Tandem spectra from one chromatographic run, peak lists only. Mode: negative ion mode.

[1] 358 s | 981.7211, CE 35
868.764 / 509, 321.739 / 506, 292.862 / 429, 274.807 / 433, 255.232 / 999, 242.037 / 401, 215.193 / 391, 194.114 / 433

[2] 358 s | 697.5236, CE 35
612.389 / 999, 193.932 / 700, 185.925 / 661, 143.165 / 590, 117.851 / 640, 110.015 / 603, 100.878 / 629, 98.862 / 638, 92.019 / 633, 84.009 / 646

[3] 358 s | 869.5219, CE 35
673.525 / 625, 474.972 / 437, 453.182 / 351, 392.425 / 485, 297.747 / 336, 237.880 / 434, 186.150 / 354, 180.972 / 386, 173.212 / 298, 122.939 / 315, 112.985 / 999

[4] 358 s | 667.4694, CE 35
328.021 / 891, 190.910 / 999, 164.951 / 888, 122.902 / 869

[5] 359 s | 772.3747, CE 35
726.478 / 733, 619.134 / 128, 604.112 / 117, 594.382 / 999, 557.644 / 129, 489.322 / 120, 462.285 / 587, 353.237 / 126, 286.337 / 121, 172.847 / 96, 171.838 / 101, 158.975 / 328, 115.920 / 199, 100.933 / 226

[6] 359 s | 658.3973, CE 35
623.404 / 130, 614.393 / 999, 482.298 / 929, 481.298 / 389, 480.297 / 468, 375.235 / 127, 125.955 / 108, 108.082 / 100

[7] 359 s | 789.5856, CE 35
789.589 / 999, 624.758 / 591, 195.944 / 521, 165.810 / 423, 123.909 / 332, 102.012 / 243, 90.015 / 241

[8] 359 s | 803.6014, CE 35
803.600 / 999, 549.301 / 171, 332.141 / 165, 314.192 / 176, 300.298 / 182, 198.924 / 157, 167.107 / 229, 161.940 / 127, 141.884 / 129, 123.040 / 128, 94.054 / 91

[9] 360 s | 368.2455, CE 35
324.092 / 999, 302.984 / 148, 296.097 / 577, 224.076 / 648, 222.979 / 137, 212.075 / 107, 199.045 / 207, 141.944 / 123, 122.926 / 130

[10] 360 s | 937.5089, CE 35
589.653 / 195, 189.696 / 159, 173.409 / 999, 173.399 / 220, 152.742 / 116, 147.351 / 148, 147.334 / 165, 147.325 / 224, 147.316 / 632, 147.306 / 336, 147.297 / 194, 147.289 / 119, 135.756 / 145, 122.321 / 108

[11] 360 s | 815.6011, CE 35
815.599 / 999, 662.463 / 136, 629.969 / 137, 398.678 / 113, 281.247 / 182, 255.232 / 115, 197.117 / 147, 191.081 / 113, 191.066 / 102, 156.202 / 114, 123.850 / 83, 122.942 / 106, 116.078 / 81, 87.901 / 72

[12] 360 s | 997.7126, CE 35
603.104 / 869, 533.183 / 870, 453.536 / 980, 292.091 / 879, 255.231 / 970, 238.254 / 999, 206.855 / 803, 188.979 / 855, 166.149 / 676, 156.949 / 931, 150.863 / 614, 138.016 / 643, 132.123 / 556, 122.907 / 622

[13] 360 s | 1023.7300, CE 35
838.174 / 391, 628.581 / 274, 443.038 / 299, 433.321 / 281, 308.979 / 280, 293.211 / 398, 281.756 / 258, 281.247 / 999, 264.892 / 285, 237.181 / 297

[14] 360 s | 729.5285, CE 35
516.299 / 173, 213.702 / 160, 173.403 / 999, 147.332 / 206, 147.324 / 320, 147.314 / 684, 147.304 / 320, 147.295 / 341, 147.287 / 196, 113.024 / 324, 96.673 / 161, 92.228 / 145, 84.621 / 161, 84.203 / 159

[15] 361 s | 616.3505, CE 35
571.348 / 999, 481.298 / 995, 480.296 / 318, 463.287 / 95, 457.481 / 92, 439.207 / 73, 385.253 / 84, 376.240 / 115, 375.238 / 136, 365.090 / 77, 336.119 / 72, 145.041 / 70, 97.130 / 71, 87.989 / 66

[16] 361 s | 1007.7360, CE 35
1001.748 / 705, 405.677 / 680, 293.012 / 535, 281.247 / 999, 276.919 / 583, 166.006 / 487, 154.042 / 470, 112.985 / 414, 109.996 / 330

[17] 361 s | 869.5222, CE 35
816.975 / 940, 679.782 / 999, 277.974 / 895, 197.199 / 777, 183.210 / 924, 145.972 / 595

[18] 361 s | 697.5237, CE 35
688.664 / 719, 480.296 / 851, 403.378 / 801, 281.248 / 999, 255.267 / 755, 101.080 / 692

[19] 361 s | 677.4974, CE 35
504.002 / 999, 437.833 / 889, 354.108 / 938, 292.712 / 858, 144.024 / 878, 137.844 / 778

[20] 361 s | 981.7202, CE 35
806.655 / 409, 548.851 / 426, 442.319 / 372, 414.993 / 335, 286.313 / 317, 271.004 / 341, 255.232 / 999, 207.109 / 327, 203.015 / 312, 169.919 / 310, 151.020 / 290, 139.024 / 342, 106.093 / 230

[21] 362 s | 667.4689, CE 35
414.345 / 786, 313.039 / 867, 294.255 / 828, 274.856 / 999, 242.113 / 765

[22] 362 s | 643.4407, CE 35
597.369 / 999, 597.179 / 432, 517.192 / 385, 465.271 / 551, 451.377 / 590, 391.824 / 349, 181.086 / 500, 82.036 / 320

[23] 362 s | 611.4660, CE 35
611.468 / 999, 565.379 / 394, 541.856 / 295, 505.319 / 320, 391.231 / 318, 367.875 / 299, 298.096 / 317, 285.046 / 266, 243.122 / 287, 225.112 / 627, 128.845 / 285, 123.006 / 317

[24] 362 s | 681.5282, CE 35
293.852 / 852, 268.730 / 999, 215.174 / 855, 206.259 / 949

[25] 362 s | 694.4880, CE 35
613.304 / 874, 573.270 / 999, 491.107 / 919, 469.192 / 781, 351.061 / 841, 275.999 / 875, 270.036 / 859, 250.769 / 853, 216.106 / 843, 187.072 / 840, 123.857 / 752

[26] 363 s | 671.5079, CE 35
608.867 / 944, 515.826 / 788, 382.020 / 893, 376.002 / 947, 331.760 / 999, 240.178 / 799, 207.230 / 807

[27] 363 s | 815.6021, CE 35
815.601 / 999, 651.908 / 95, 593.124 / 111, 581.716 / 97, 577.375 / 135, 567.132 / 94, 431.892 / 87, 336.986 / 109, 281.247 / 164, 279.232 / 177, 255.231 / 170, 230.116 / 110, 197.118 / 184, 179.106 / 126

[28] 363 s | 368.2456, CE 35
324.092 / 999, 296.097 / 746, 268.066 / 204, 264.032 / 133, 251.998 / 130, 224.076 / 635, 199.045 / 237, 176.983 / 125, 156.998 / 204, 120.052 / 131, 87.105 / 116, 61.988 / 143

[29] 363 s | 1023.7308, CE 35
705.207 / 274, 635.225 / 280, 526.714 / 290, 503.049 / 318, 494.093 / 263, 366.861 / 315, 293.210 / 534, 281.247 / 999, 164.192 / 255, 159.858 / 211, 143.186 / 176, 131.054 / 185, 122.895 / 270, 106.951 / 159

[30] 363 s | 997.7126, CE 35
858.168 / 582, 608.781 / 477, 421.337 / 516, 384.222 / 487, 335.659 / 500, 305.062 / 442, 274.320 / 451, 256.023 / 446, 255.232 / 999, 187.855 / 400, 171.101 / 448, 150.024 / 451, 145.993 / 390

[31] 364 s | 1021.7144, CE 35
795.245 / 781, 669.195 / 839, 456.952 / 999, 372.420 / 779, 338.117 / 750, 209.938 / 771, 158.110 / 635, 138.982 / 592, 133.859 / 611

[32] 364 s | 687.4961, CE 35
641.427 / 999, 509.328 / 924, 370.391 / 359, 307.291 / 361, 297.945 / 347, 243.097 / 365, 210.889 / 320, 177.100 / 356, 140.972 / 339, 91.080 / 330, 80.041 / 354

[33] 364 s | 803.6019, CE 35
803.601 / 999, 466.744 / 128, 361.150 / 121, 358.444 / 111, 352.088 / 111, 286.996 / 101, 281.246 / 137, 279.233 / 139, 273.780 / 115, 255.232 / 177, 185.117 / 133, 168.063 / 107, 139.112 / 116, 121.930 / 92

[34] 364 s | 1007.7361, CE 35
643.075 / 330, 614.548 / 313, 293.211 / 647, 281.247 / 999, 254.843 / 274, 245.746 / 290, 238.874 / 224, 201.791 / 210, 190.132 / 217, 175.947 / 204, 170.052 / 221, 123.021 / 230, 121.871 / 169, 110.002 / 164

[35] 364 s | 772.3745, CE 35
748.148 / 114, 726.479 / 370, 594.382 / 999, 462.285 / 523, 299.341 / 98, 244.009 / 98, 222.247 / 99, 158.975 / 294, 115.920 / 184, 114.992 / 86, 100.933 / 285, 92.912 / 71, 87.952 / 54, 87.943 / 69

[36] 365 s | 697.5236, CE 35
480.294 / 999, 312.852 / 549, 281.247 / 811, 267.957 / 589, 238.181 / 540, 238.153 / 517, 170.839 / 630, 122.936 / 760, 84.057 / 487, 80.993 / 539

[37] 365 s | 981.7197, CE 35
966.872 / 746, 575.138 / 534, 255.231 / 999, 101.040 / 376

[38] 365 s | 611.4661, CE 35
611.466 / 999, 565.375 / 270, 433.280 / 300, 391.231 / 280, 288.931 / 203, 243.122 / 362, 229.149 / 192, 225.112 / 273, 203.253 / 209, 169.005 / 201

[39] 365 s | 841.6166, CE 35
841.616 / 999, 798.548 / 93, 795.559 / 173, 706.436 / 105, 669.949 / 84, 579.390 / 165, 574.619 / 118, 346.719 / 86, 341.232 / 87, 281.247 / 235, 279.231 / 164, 258.763 / 84, 197.117 / 120, 179.107 / 84

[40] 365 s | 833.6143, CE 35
833.612 / 999, 787.444 / 245, 524.869 / 189, 296.057 / 159, 281.247 / 380, 230.011 / 144, 215.164 / 135, 200.925 / 148, 156.887 / 143, 112.985 / 134, 92.004 / 97

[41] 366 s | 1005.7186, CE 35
981.744 / 999, 822.329 / 914, 660.175 / 905, 557.981 / 844, 469.767 / 988, 401.704 / 775, 379.800 / 815, 191.029 / 659, 176.085 / 710, 171.955 / 650, 128.093 / 566

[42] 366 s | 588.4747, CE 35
573.217 / 905, 550.937 / 999, 378.291 / 896, 177.814 / 793, 121.890 / 814

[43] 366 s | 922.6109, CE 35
876.604 / 999, 676.412 / 230, 305.964 / 200, 195.856 / 172, 184.959 / 178, 181.129 / 169, 162.814 / 154, 154.181 / 150, 125.945 / 158, 102.062 / 121

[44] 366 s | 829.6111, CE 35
829.617 / 999, 352.728 / 357, 352.038 / 318, 346.841 / 291, 308.775 / 370, 281.248 / 390, 280.861 / 315, 279.859 / 453, 279.232 / 318, 151.885 / 266, 119.893 / 236, 109.937 / 184

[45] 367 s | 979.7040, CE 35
815.439 / 787, 794.876 / 999, 790.433 / 903, 603.779 / 795, 577.112 / 792, 523.259 / 883, 482.970 / 778, 416.449 / 778, 218.109 / 751, 201.824 / 905, 136.115 / 531, 99.013 / 418

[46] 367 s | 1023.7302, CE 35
688.206 / 230, 607.515 / 230, 366.742 / 216, 343.844 / 230, 309.206 / 296, 293.211 / 554, 281.247 / 999, 263.273 / 204, 243.021 / 238, 171.101 / 221, 128.932 / 186

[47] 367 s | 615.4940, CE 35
481.067 / 999, 442.179 / 860, 441.108 / 974, 144.056 / 819, 120.920 / 799, 85.070 / 805

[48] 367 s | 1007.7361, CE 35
750.641 / 243, 696.523 / 250, 502.835 / 204, 403.936 / 204, 345.406 / 210, 333.834 / 206, 331.867 / 201, 312.090 / 204, 293.211 / 478, 281.247 / 999, 198.840 / 198, 166.173 / 162, 138.016 / 162, 122.899 / 306

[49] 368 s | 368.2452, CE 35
324.092 / 999, 320.124 / 164, 296.097 / 605, 268.065 / 260, 224.076 / 666, 201.980 / 178, 199.045 / 406, 183.050 / 278

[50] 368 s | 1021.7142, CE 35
608.189 / 579, 461.280 / 491, 281.247 / 999, 249.041 / 480, 225.879 / 450, 127.087 / 423, 126.083 / 333

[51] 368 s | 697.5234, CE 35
675.487 / 927, 419.174 / 839, 331.862 / 932, 290.835 / 901, 276.984 / 893, 271.241 / 950, 260.813 / 786, 248.017 / 877, 137.006 / 999, 113.854 / 823

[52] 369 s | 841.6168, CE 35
841.616 / 999, 795.560 / 276, 579.395 / 155, 354.731 / 134, 281.246 / 416, 279.231 / 270, 250.975 / 149, 197.117 / 239, 193.011 / 127, 179.107 / 203, 169.123 / 102, 167.828 / 108, 152.849 / 101, 129.087 / 101

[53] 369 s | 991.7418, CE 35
487.434 / 864, 419.974 / 999, 325.965 / 892, 197.093 / 819, 174.184 / 743, 121.006 / 560, 98.023 / 502

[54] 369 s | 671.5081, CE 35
663.313 / 999, 335.131 / 908, 174.956 / 939, 122.909 / 796

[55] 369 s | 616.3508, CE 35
571.348 / 777, 555.316 / 109, 481.298 / 999, 480.296 / 243, 463.288 / 127, 439.790 / 68, 412.481 / 67, 376.239 / 116, 284.092 / 71, 244.307 / 66, 194.133 / 69, 164.183 / 67, 147.167 / 65, 102.112 / 64

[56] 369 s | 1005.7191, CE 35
782.786 / 872, 618.971 / 808, 591.815 / 848, 474.142 / 907, 461.280 / 790, 393.803 / 886, 313.803 / 897, 281.246 / 999, 262.907 / 729, 227.932 / 777, 205.822 / 603, 131.948 / 525, 107.037 / 448

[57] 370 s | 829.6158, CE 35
829.616 / 999, 625.689 / 223, 431.414 / 204, 424.105 / 220, 281.247 / 280, 279.231 / 370, 245.847 / 239, 194.790 / 174, 174.127 / 159, 138.056 / 144, 123.002 / 174, 122.899 / 136, 103.960 / 128

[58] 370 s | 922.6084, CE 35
876.602 / 999, 608.651 / 172, 466.803 / 190, 257.963 / 151, 240.757 / 144, 217.160 / 144, 211.801 / 154, 97.909 / 102, 95.929 / 91

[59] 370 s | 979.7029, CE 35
661.372 / 936, 333.906 / 999, 261.872 / 985, 161.974 / 758, 137.051 / 646, 135.860 / 604, 124.853 / 621, 122.962 / 811

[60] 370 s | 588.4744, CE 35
588.474 / 999, 536.458 / 866, 486.724 / 815, 474.167 / 854, 446.877 / 870, 299.365 / 991, 250.907 / 978, 248.899 / 894, 227.027 / 912, 213.115 / 866, 174.824 / 887, 112.100 / 965, 106.940 / 967, 86.061 / 875

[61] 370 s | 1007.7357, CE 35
965.402 / 283, 636.105 / 266, 315.908 / 248, 307.285 / 270, 293.211 / 361, 281.247 / 999, 240.870 / 244, 153.805 / 208, 138.091 / 182, 136.133 / 183

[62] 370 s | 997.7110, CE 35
838.382 / 515, 824.550 / 462, 699.022 / 443, 673.643 / 506, 567.448 / 485, 564.497 / 425, 538.480 / 410, 459.155 / 451, 421.882 / 428, 397.038 / 426, 316.840 / 441, 259.259 / 414, 255.232 / 999, 244.806 / 414

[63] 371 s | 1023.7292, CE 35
375.670 / 637, 290.056 / 649, 289.031 / 595, 281.247 / 999, 120.970 / 442, 119.028 / 359, 100.914 / 387

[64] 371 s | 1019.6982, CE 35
932.786 / 773, 903.912 / 797, 667.848 / 678, 657.021 / 693, 616.308 / 695, 546.036 / 718, 300.201 / 723, 281.248 / 999, 193.806 / 617, 147.858 / 501, 139.098 / 626, 112.985 / 993

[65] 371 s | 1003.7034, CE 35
606.936 / 972, 472.222 / 897, 462.510 / 999, 394.856 / 873, 341.248 / 840, 287.826 / 905, 211.969 / 767, 168.976 / 682, 144.160 / 641, 122.918 / 610, 116.006 / 536

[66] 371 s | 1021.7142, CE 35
749.442 / 805, 749.367 / 771, 281.248 / 999, 275.716 / 692, 151.832 / 665, 130.066 / 437, 113.932 / 396, 112.985 / 412, 102.948 / 421

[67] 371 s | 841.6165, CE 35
841.618 / 999, 795.562 / 739, 490.896 / 300, 482.144 / 248, 474.024 / 267, 409.194 / 260, 405.824 / 248, 283.958 / 220, 220.230 / 228, 211.087 / 219, 136.027 / 203, 135.075 / 166, 127.884 / 164, 125.158 / 161

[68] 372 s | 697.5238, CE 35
613.070 / 536, 432.866 / 579, 373.190 / 617, 281.248 / 999, 250.885 / 648

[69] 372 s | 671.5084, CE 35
530.919 / 999, 503.721 / 816, 397.157 / 803, 395.716 / 870, 297.220 / 879, 231.855 / 844, 168.161 / 776, 157.992 / 766, 106.849 / 792

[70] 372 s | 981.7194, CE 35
844.905 / 857, 821.177 / 943, 682.657 / 870, 488.169 / 828, 330.394 / 698, 255.231 / 999, 188.983 / 710

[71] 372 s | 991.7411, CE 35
714.234 / 999, 689.924 / 879, 499.599 / 836, 392.423 / 844, 376.305 / 799, 265.989 / 908, 252.962 / 833, 204.019 / 663, 125.064 / 621, 122.962 / 598, 122.952 / 935, 122.920 / 778

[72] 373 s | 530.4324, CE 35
504.291 / 324, 456.742 / 324, 410.808 / 265, 389.419 / 287, 374.784 / 255, 344.935 / 266, 266.293 / 271, 219.244 / 298, 141.955 / 271, 84.009 / 999

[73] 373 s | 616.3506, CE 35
571.348 / 695, 555.314 / 104, 481.298 / 999, 480.296 / 252, 463.287 / 208, 428.996 / 78, 376.240 / 165, 150.049 / 65, 139.870 / 67, 126.937 / 69

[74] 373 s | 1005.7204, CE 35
449.050 / 927, 429.192 / 999, 317.107 / 890, 213.119 / 720, 184.005 / 837, 164.121 / 746, 161.081 / 702, 129.128 / 528, 107.863 / 551

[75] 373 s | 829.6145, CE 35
829.619 / 999, 513.921 / 494, 494.886 / 460, 492.197 / 556, 354.134 / 618, 165.977 / 470, 138.082 / 350, 131.129 / 343, 116.148 / 349, 92.996 / 262

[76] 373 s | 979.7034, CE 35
945.955 / 972, 921.956 / 946, 747.304 / 999, 628.463 / 901, 306.793 / 790, 188.974 / 720, 128.077 / 569, 126.119 / 567, 97.877 / 577

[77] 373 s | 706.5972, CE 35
689.776 / 198, 669.271 / 182, 660.598 / 999, 217.998 / 137, 136.886 / 149, 122.124 / 168, 114.955 / 150

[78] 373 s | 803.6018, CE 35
803.602 / 999, 633.379 / 176, 326.818 / 155, 281.247 / 319, 260.761 / 164, 253.217 / 281, 241.878 / 168, 216.142 / 159, 197.170 / 151, 175.085 / 143, 167.803 / 150, 101.940 / 104, 89.895 / 104

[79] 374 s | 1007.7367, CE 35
428.310 / 309, 395.199 / 357, 372.353 / 320, 294.321 / 324, 281.247 / 999, 280.769 / 310, 222.898 / 313, 203.891 / 277, 179.053 / 306, 122.986 / 220, 120.064 / 203

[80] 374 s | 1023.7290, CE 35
638.178 / 682, 337.903 / 584, 281.247 / 999, 152.001 / 495, 137.036 / 470, 110.978 / 349, 103.110 / 392

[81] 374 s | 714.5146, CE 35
289.009 / 152, 282.107 / 138, 218.037 / 128, 192.732 / 125, 186.743 / 130, 182.277 / 135, 173.411 / 999, 173.401 / 779, 141.189 / 124, 110.828 / 129, 110.823 / 123, 98.474 / 116

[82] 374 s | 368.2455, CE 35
324.092 / 999, 318.813 / 137, 296.097 / 544, 268.066 / 288, 264.035 / 170, 240.165 / 135, 224.076 / 499, 199.045 / 259, 183.050 / 154

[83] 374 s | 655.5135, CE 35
576.703 / 820, 443.150 / 999, 427.750 / 886, 403.253 / 872, 340.415 / 784, 325.363 / 939, 170.049 / 784, 112.985 / 766, 102.001 / 749, 100.933 / 874

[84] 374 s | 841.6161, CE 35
841.609 / 513, 828.300 / 414, 795.563 / 999, 777.548 / 551, 589.252 / 427, 586.447 / 407, 367.332 / 390, 215.139 / 328, 169.988 / 299, 168.084 / 329, 154.158 / 284, 122.958 / 282, 90.113 / 154

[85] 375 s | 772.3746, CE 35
726.479 / 599, 594.381 / 999, 545.430 / 120, 462.285 / 795, 375.444 / 109, 311.033 / 108, 297.864 / 124, 174.227 / 104, 158.975 / 376, 115.920 / 164, 100.933 / 334, 99.871 / 73, 93.873 / 77

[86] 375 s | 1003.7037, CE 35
813.969 / 999, 540.903 / 903, 400.768 / 961, 355.399 / 806, 286.051 / 753, 281.246 / 993, 165.156 / 751, 120.995 / 599, 101.872 / 503

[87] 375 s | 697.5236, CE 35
480.296 / 870, 345.082 / 729, 314.222 / 722, 295.226 / 999, 125.935 / 710, 117.902 / 619, 81.043 / 623

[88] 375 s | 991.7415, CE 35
807.014 / 924, 357.770 / 999, 353.140 / 881, 324.954 / 854, 313.192 / 878, 161.037 / 699, 111.959 / 757, 108.846 / 545

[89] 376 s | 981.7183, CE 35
879.086 / 999, 825.418 / 736, 673.381 / 773, 671.104 / 716, 548.518 / 817, 421.431 / 670, 363.886 / 848, 340.044 / 769, 337.263 / 865, 207.063 / 651, 181.028 / 646, 163.064 / 685, 147.923 / 713

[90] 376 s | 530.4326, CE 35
473.869 / 227, 250.235 / 226, 228.256 / 200, 144.173 / 192, 84.009 / 999

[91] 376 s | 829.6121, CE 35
829.616 / 999, 639.071 / 795, 462.294 / 773, 417.808 / 771, 361.662 / 807, 321.064 / 704, 184.149 / 593, 179.936 / 746, 172.913 / 665, 159.873 / 631, 130.095 / 534, 122.969 / 509, 122.964 / 609, 108.918 / 493

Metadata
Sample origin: Homo sapiens
MS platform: Obitrap ID-X Tribrid
Sample: time: 2-10 days (fresh, pre-placement); decomposition stage: Fresh; method: HILIC, negative ESI, metabolomics; material: tibial bone; clinical group: deceased body donor
Title: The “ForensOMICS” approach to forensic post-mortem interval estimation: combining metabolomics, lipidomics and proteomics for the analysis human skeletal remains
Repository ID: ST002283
